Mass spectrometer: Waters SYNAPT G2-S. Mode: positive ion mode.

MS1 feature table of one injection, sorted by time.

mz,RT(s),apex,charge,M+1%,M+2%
149.024,10,4.3e2,-,-,-
275.886,18,3.4e2,-,-,-
141.983,18,3.2e2,-,-,-
192.926,18,2.4e2,-,-,-
246.894,18,2.4e2,-,-,-
152.923,18,2.4e2,-,-,-
392.815,26,2.0e2,-,-,-
229.154,30,3.8e2,-,-,-
142.949,42,1.3e3,-,-,-
332.093,42,6.2e2,-,-,-
211.107,51,1.2e3,-,-,-
328.954,59,1.2e3,-,-,-
299.934,59,9.9e2,-,-,-
223.938,59,8.8e2,-,-,-
242.984,59,7.3e2,-,-,-
131.951,59,7.0e2,-,-,-
219.967,59,5.0e2,-,-,-
129.972,59,4.9e2,-,-,-
253.077,59,4.6e2,-,-,-
115.966,59,3.2e2,-,-,-
258.980,59,3.1e2,-,-,-
224.067,62,1.4e3,-,-,-
230.982,62,1.4e3,-,-,-
173.962,62,1.3e3,-,-,-
111.008,62,1.3e3,-,-,-
261.989,62,9.5e2,-,-,-
186.992,62,9.4e2,-,-,-
145.967,62,8.9e2,-,-,-
155.950,62,8.1e2,-,-,-
199.961,62,6.6e2,-,-,-
418.131,62,4.6e2,-,-,-
156.988,62,3.6e2,-,-,-
291.012,62,3.5e2,-,-,-
218.988,66,9.1e2,-,-,-
362.084,66,7.4e2,-,-,-
354.130,66,5.8e2,-,-,-
389.131,70,1.5e3,1,21,-
349.140,70,1.1e3,-,-,-
350.124,70,6.8e2,-,-,-
229.097,70,5.4e2,-,-,-
243.161,70,4.1e2,-,-,-
183.946,70,3.3e2,-,-,-
274.103,74,1.4e3,-,-,-
299.986,74,1.2e3,-,-,-
230.139,74,1.2e3,-,-,-
325.054,74,9.1e2,-,-,-
194.961,74,8.9e2,-,-,-
245.100,74,7.8e2,-,-,-
293.054,74,6.8e2,-,-,-
272.111,74,5.2e2,-,-,-
185.067,79,1.5e3,-,-,-
353.085,79,1.3e3,-,-,-
132.045,79,1.2e3,-,-,-
236.017,79,1.1e3,-,-,-
184.097,79,7.8e2,-,-,-
126.972,79,5.0e2,-,-,-
269.161,79,4.3e2,-,-,-
195.089,79,3.7e2,-,-,-
153.912,79,3.5e2,-,-,-
245.161,82,1.3e3,-,-,-
229.031,82,1.3e3,-,-,-
169.135,82,1.2e3,-,-,-
300.108,82,9.3e2,-,-,-
168.030,82,9.1e2,-,-,-
144.993,82,4.0e2,-,-,-
294.104,82,3.3e2,-,-,-
191.939,82,2.5e2,-,-,-
108.045,87,1.3e3,-,-,-
104.071,87,1.3e3,-,-,-
189.044,87,1.2e3,-,-,-
185.093,87,1.2e3,-,-,-
222.038,87,1.1e3,-,-,-
190.017,87,1.0e3,-,-,-
185.042,87,1.0e3,-,-,-
167.084,87,6.8e2,-,-,-
143.002,87,5.1e2,-,-,-
193.930,87,3.8e2,-,-,-
195.912,90,1.1e3,-,-,-
235.049,90,8.1e2,-,-,-
151.923,90,4.6e2,-,-,-
232.064,94,1.1e3,-,-,-
140.081,94,8.2e2,-,-,-
141.959,94,7.3e2,-,-,-
273.059,94,6.8e2,-,-,-
159.957,94,6.0e2,-,-,-
117.935,94,4.9e2,-,-,-
218.929,94,4.0e2,-,-,-
162.022,98,1.2e3,-,-,-
423.087,98,9.7e2,-,-,-
303.988,98,4.0e2,-,-,-
252.138,98,3.5e2,-,-,-
215.971,98,3.1e2,-,-,-
139.990,98,2.6e2,-,-,-
379.087,102,1.2e3,-,-,-
143.035,102,9.0e2,-,-,-
242.012,102,7.6e2,-,-,-
127.051,110,1.5e3,-,-,-
250.110,110,1.4e3,-,-,-
124.076,110,1.1e3,-,-,-
220.061,110,1.1e3,-,-,-
210.076,110,7.0e2,-,-,-
393.171,115,1.4e3,-,-,-
112.039,115,1.3e3,-,-,-
241.069,115,1.3e3,-,-,-
138.091,115,1.3e3,-,-,-
140.070,115,1.2e3,-,-,-
197.043,115,7.1e2,-,-,-
217.106,122,1.5e3,-,-,-
157.085,122,1.2e3,-,-,-
111.045,122,1.2e3,-,-,-
286.071,122,1.1e3,-,-,-
234.077,122,1.0e3,-,-,-
167.107,127,1.4e3,-,-,-
218.081,127,1.4e3,-,-,-
355.100,127,1.1e3,-,-,-
225.123,127,1.1e3,-,-,-
271.098,130,1.0e3,-,-,-
469.203,135,1.5e3,-,-,-
423.126,135,1.4e3,-,-,-
207.064,135,1.1e3,-,-,-
189.091,135,9.5e2,-,-,-
306.135,135,8.6e2,-,-,-
161.096,139,1.4e3,-,-,-
121.102,139,1.4e3,-,-,-
145.103,139,1.3e3,-,-,-
235.059,139,1.2e3,-,-,-
187.111,139,1.1e3,-,-,-
147.117,139,9.7e2,-,-,-
255.120,139,9.5e2,-,-,-
290.103,139,6.9e2,-,-,-
357.117,147,1.2e3,-,-,-
293.100,147,1.0e3,-,-,-
253.105,147,9.8e2,-,-,-
273.131,147,9.6e2,-,-,-
308.149,147,6.7e2,-,-,-
443.189,151,1.3e3,-,-,-
170.096,151,1.1e3,-,-,-
325.162,151,8.4e2,-,-,-
295.153,156,1.3e3,-,-,-
140.069,156,1.1e3,-,-,-
263.126,156,9.3e2,-,-,-
233.118,156,9.1e2,-,-,-
201.956,156,6.5e2,-,-,-
159.117,159,1.2e3,-,-,-
131.086,159,9.9e2,-,-,-
123.117,159,7.6e2,-,-,-
245.080,159,7.6e2,-,-,-
339.142,159,5.5e2,-,-,-
267.158,164,1.2e3,-,-,-
199.148,164,7.6e2,-,-,-
191.143,164,7.2e2,-,-,-
109.102,164,6.9e2,-,-,-
151.112,164,6.1e2,-,-,-
399.164,167,1.5e3,-,-,-
205.123,167,8.3e2,-,-,-
223.133,167,8.2e2,-,-,-
225.149,167,6.9e2,-,-,-
207.138,172,1.3e3,-,-,-
145.065,172,1.0e3,-,-,-
189.127,172,1.0e3,-,-,-
128.063,172,8.6e2,-,-,-
173.096,172,6.5e2,-,-,-
175.075,172,6.4e2,-,-,-
209.082,172,5.1e2,-,-,-
220.112,172,4.5e2,-,-,-
159.081,172,4.2e2,-,-,-
153.092,172,3.8e2,-,-,-
187.127,176,4.8e2,-,-,-
327.177,179,1.4e3,-,-,-
222.113,179,1.2e3,-,-,-
304.155,179,8.7e2,-,-,-
338.159,179,7.3e2,-,-,-
281.137,184,1.2e3,-,-,-
414.269,184,5.7e2,-,-,-
238.106,184,5.2e2,-,-,-
181.072,184,5.1e2,-,-,-
307.152,184,4.6e2,-,-,-
329.101,184,3.8e2,-,-,-
235.095,187,8.7e2,-,-,-
136.049,187,8.6e2,-,-,-
421.110,187,6.7e2,-,-,-
293.173,187,6.5e2,-,-,-
247.099,187,5.6e2,-,-,-
224.030,187,3.9e2,-,-,-
343.135,187,3.6e2,-,-,-
421.148,192,1.3e3,-,-,-
323.159,192,8.7e2,-,-,-
201.164,192,7.0e2,-,-,-
467.148,192,5.4e2,-,-,-
143.086,192,4.4e2,-,-,-
207.112,192,3.8e2,-,-,-
196.096,196,1.4e3,-,-,-
219.063,196,3.7e2,-,-,-
123.081,200,1.5e3,-,-,-
247.133,200,1.3e3,-,-,-
341.178,200,1.2e3,-,-,-
147.077,200,1.2e3,-,-,-
313.113,200,7.4e2,-,-,-
337.163,200,6.1e2,-,-,-
174.129,200,3.0e2,-,-,-
132.081,204,1.4e3,-,-,-
213.112,204,1.3e3,-,-,-
374.253,204,8.0e2,-,-,-
201.128,204,7.8e2,-,-,-
275.127,204,5.2e2,-,-,-
149.023,204,3.5e2,-,-,-
141.071,204,3.2e2,-,-,-
473.199,207,1.3e3,-,-,-
269.135,212,1.2e3,-,-,-
386.151,212,1.2e3,-,-,-
371.166,212,1.0e3,-,-,-
698.506,212,7.9e2,-,-,-
448.253,212,7.3e2,-,-,-
259.097,212,6.4e2,-,-,-
231.063,212,5.8e2,-,-,-
267.157,212,5.3e2,-,-,-
454.210,212,5.0e2,-,-,-
277.143,212,3.5e2,-,-,-
181.122,212,2.8e2,-,-,-
449.176,215,9.9e2,-,-,-
243.061,215,9.6e2,-,-,-
455.223,215,7.6e2,-,-,-
245.897,215,2.4e2,-,-,-
305.186,220,1.3e3,-,-,-
309.167,220,6.9e2,-,-,-
179.918,220,4.0e2,-,-,-
261.109,224,5.3e2,-,-,-
289.104,224,4.8e2,-,-,-
307.153,224,3.5e2,-,-,-
117.959,224,2.9e2,-,-,-
124.087,228,4.5e2,-,-,-
193.917,228,3.0e2,-,-,-
203.106,232,9.7e2,-,-,-
183.101,232,9.3e2,-,-,-
231.100,232,9.2e2,-,-,-
153.055,232,8.6e2,-,-,-
221.117,232,8.5e2,-,-,-
179.066,232,4.8e2,-,-,-
237.934,232,4.2e2,-,-,-
217.085,232,3.8e2,-,-,-
326.195,235,1.3e3,-,-,-
253.141,235,1.0e3,-,-,-
229.083,235,4.9e2,-,-,-
215.126,235,4.7e2,-,-,-
196.912,235,3.8e2,-,-,-
250.901,235,3.6e2,-,-,-
203.143,235,3.5e2,-,-,-
124.956,235,3.4e2,-,-,-
149.061,235,2.9e2,-,-,-
184.886,235,2.8e2,-,-,-
137.060,240,1.2e3,-,-,-
343.138,240,1.1e3,-,-,-
211.132,240,6.0e2,-,-,-
401.139,240,5.9e2,-,-,-
499.120,240,5.9e2,-,-,-
241.070,240,4.7e2,-,-,-
273.111,240,3.8e2,-,-,-
337.161,240,3.6e2,-,-,-
197.909,240,3.4e2,-,-,-
294.131,240,2.1e2,-,-,-
205.084,244,4.2e2,-,-,-
399.155,244,4.1e2,-,-,-
277.104,244,3.1e2,-,-,-
201.888,244,2.8e2,-,-,-
147.044,248,9.7e2,-,-,-
130.967,248,8.0e2,-,-,-
275.126,248,6.7e2,-,-,-
286.109,248,5.9e2,-,-,-
473.210,248,5.8e2,-,-,-
116.976,248,3.2e2,-,-,-
309.179,248,2.9e2,-,-,-
141.073,248,2.3e2,-,-,-
126.972,252,1.0e3,-,-,-
165.128,252,2.7e2,-,-,-
232.986,252,2.1e2,-,-,-
281.100,256,1.4e3,-,-,-
257.136,256,1.4e3,-,-,-
133.065,256,1.4e3,-,-,-
182.058,256,6.5e2,-,-,-
398.127,256,6.3e2,-,-,-
266.108,256,4.3e2,-,-,-
137.965,256,3.4e2,-,-,-
138.991,256,3.1e2,-,-,-
221.154,256,2.9e2,-,-,-
158.962,260,9.8e2,-,-,-
423.126,260,8.4e2,-,-,-
455.189,260,6.8e2,-,-,-
523.255,260,5.4e2,-,-,-
279.157,260,3.5e2,-,-,-
283.115,263,5.8e2,-,-,-
431.132,263,4.7e2,-,-,-
141.959,268,1.1e3,-,-,-
315.125,268,7.3e2,-,-,-
245.894,268,6.0e2,-,-,-
144.993,268,6.0e2,-,-,-
414.265,268,5.4e2,-,-,-
318.226,268,4.2e2,-,-,-
171.100,268,4.0e2,-,-,-
101.941,268,3.9e2,-,-,-
409.181,271,1.1e3,-,-,-
237.110,271,4.4e2,-,-,-
110.009,271,4.0e2,-,-,-
229.155,271,3.1e2,-,-,-
217.161,271,2.7e2,-,-,-
133.102,276,1.5e3,-,-,-
128.063,276,1.4e3,-,-,-
131.086,276,1.4e3,-,-,-
109.102,276,1.4e3,-,-,-
175.112,276,1.1e3,-,-,-
189.127,276,1.0e3,-,-,-
141.070,276,9.7e2,-,-,-
183.118,276,9.6e2,-,-,-
203.071,276,9.1e2,-,-,-
173.097,276,8.0e2,-,-,-
207.138,276,7.9e2,-,-,-
217.123,276,7.8e2,-,-,-
157.102,276,7.7e2,-,-,-
110.977,276,6.4e2,-,-,-
232.998,276,6.1e2,-,-,-
187.074,276,6.1e2,-,-,-
185.132,276,5.4e2,-,-,-
297.167,276,5.1e2,-,-,-
280.096,276,3.4e2,-,-,-
411.162,276,3.3e2,-,-,-
201.094,276,3.2e2,-,-,-
429.148,276,2.5e2,-,-,-
251.165,280,6.0e2,-,-,-
181.933,280,5.3e2,-,-,-
153.066,280,2.5e2,-,-,-
114.972,284,6.8e2,-,-,-
451.151,284,5.4e2,-,-,-
193.132,284,4.4e2,-,-,-
147.081,288,9.0e2,-,-,-
163.112,291,1.5e3,-,-,-
292.075,291,1.3e3,-,-,-
249.149,291,1.1e3,-,-,-
154.967,291,5.9e2,-,-,-
171.116,291,5.1e2,-,-,-
149.024,291,3.9e2,-,-,-
196.096,291,1.8e2,-,-,-
191.144,296,1.0e3,-,-,-
356.243,296,9.6e2,-,-,-
473.238,296,9.0e2,-,-,-
191.941,296,6.7e2,-,-,-
102.014,296,3.1e2,-,-,-
163.075,300,1.3e3,-,-,-
307.115,300,6.6e2,-,-,-
486.233,300,5.0e2,-,-,-
411.198,300,3.2e2,-,-,-
361.147,300,3.0e2,-,-,-
385.843,300,1.6e2,-,-,-
225.109,300,1.5e2,-,-,-
411.162,304,1.5e3,-,-,-
236.939,304,1.0e3,-,-,-
112.956,304,9.1e2,-,-,-
142.967,304,8.0e2,-,-,-
373.147,304,6.9e2,-,-,-
136.932,304,6.6e2,-,-,-
131.951,304,5.8e2,-,-,-
209.940,304,5.8e2,-,-,-
213.110,304,4.2e2,-,-,-
345.178,304,4.0e2,-,-,-
120.081,304,2.7e2,-,-,-
262.857,304,2.5e2,-,-,-
239.089,304,2.2e2,-,-,-
389.815,304,1.4e2,-,-,-
180.102,308,1.4e3,-,-,-
209.117,308,1.0e3,-,-,-
457.204,308,8.2e2,-,-,-
283.086,308,5.2e2,-,-,-
113.941,308,3.8e2,-,-,-
307.858,308,3.3e2,-,-,-
197.910,308,2.5e2,-,-,-
181.086,312,9.0e2,-,-,-
223.907,312,8.0e2,-,-,-
192.948,312,5.6e2,-,-,-
289.104,312,3.8e2,-,-,-
116.952,312,2.7e2,-,-,-
186.957,312,2.6e2,-,-,-
453.170,312,2.2e2,-,-,-
218.928,316,1.2e3,-,-,-
208.944,316,7.9e2,-,-,-
196.912,316,5.5e2,-,-,-
156.043,316,5.5e2,-,-,-
135.045,316,4.7e2,-,-,-
209.928,316,4.1e2,-,-,-
201.887,316,2.5e2,-,-,-
385.147,319,1.5e3,-,-,-
126.972,319,1.4e3,-,-,-
159.957,319,9.7e2,-,-,-
117.935,319,9.6e2,-,-,-
194.118,319,7.7e2,-,-,-
250.900,319,5.3e2,-,-,-
131.050,319,3.6e2,-,-,-
467.182,319,3.4e2,-,-,-
194.929,319,3.1e2,-,-,-
214.919,319,2.8e2,-,-,-
247.893,319,2.3e2,-,-,-
166.959,319,2.2e2,-,-,-
268.910,324,1.3e3,1,24,-
